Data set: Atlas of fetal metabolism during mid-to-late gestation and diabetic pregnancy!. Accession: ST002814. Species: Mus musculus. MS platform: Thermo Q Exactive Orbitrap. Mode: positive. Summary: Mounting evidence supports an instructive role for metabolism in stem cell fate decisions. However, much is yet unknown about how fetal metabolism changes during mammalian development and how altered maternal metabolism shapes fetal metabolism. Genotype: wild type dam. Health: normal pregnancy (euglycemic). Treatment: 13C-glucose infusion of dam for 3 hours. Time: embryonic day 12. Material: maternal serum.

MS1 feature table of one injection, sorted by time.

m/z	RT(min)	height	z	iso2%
156.0675	7.19	1.4e5	-	-
393.1060	7.19	1.3e5	-	-
245.0802	7.19	1.3e5	-	-
225.0458	7.19	1.2e5	-	-
258.0664	7.19	1.1e5	-	-
258.0950	7.19	1.0e5	-	-
156.0608	7.19	1.0e5	-	-
390.1037	7.19	9.4e4	-	-
106.0863	7.19	9.4e4	-	-
258.0008	7.19	9.3e4	-	-
386.1243	7.19	8.9e4	-	-
156.1039	7.19	8.4e4	-	-
261.1193	7.19	7.7e4	-	-
407.0736	7.19	7.5e4	-	-
383.1142	7.25	3.5e5	1	-
271.1204	7.25	3.1e5	-	-
343.1519	7.25	1.6e5	-	-
385.1210	7.25	1.4e5	-	-
90.0459	7.25	1.3e5	-	-
86.0604	7.25	1.2e5	-	-
331.1097	7.25	1.0e5	-	-
461.1753	7.25	9.4e4	-	-
114.0550	7.25	8.0e4	-	-
388.1312	7.25	4.9e4	-	-
132.0844	7.30	3.3e5	-	-
523.0459	7.30	2.8e5	-	-
273.1273	7.30	2.8e5	-	-
314.1447	7.30	2.5e5	-	-
276.1373	7.30	2.4e5	-	-
272.1238	7.30	2.2e5	-	-
398.0315	7.30	2.0e5	-	-
458.1650	7.30	2.0e5	-	-
681.8556	7.30	1.9e5	-	-
464.1852	7.30	1.1e5	-	-
459.1684	7.30	1.1e5	-	-
714.4201	7.30	8.1e4	-	-
389.1544	7.30	7.5e4	-	-
388.1512	7.30	7.1e4	-	-
163.9772	7.30	5.5e4	-	-
773.0741	7.35	3.0e5	-	-
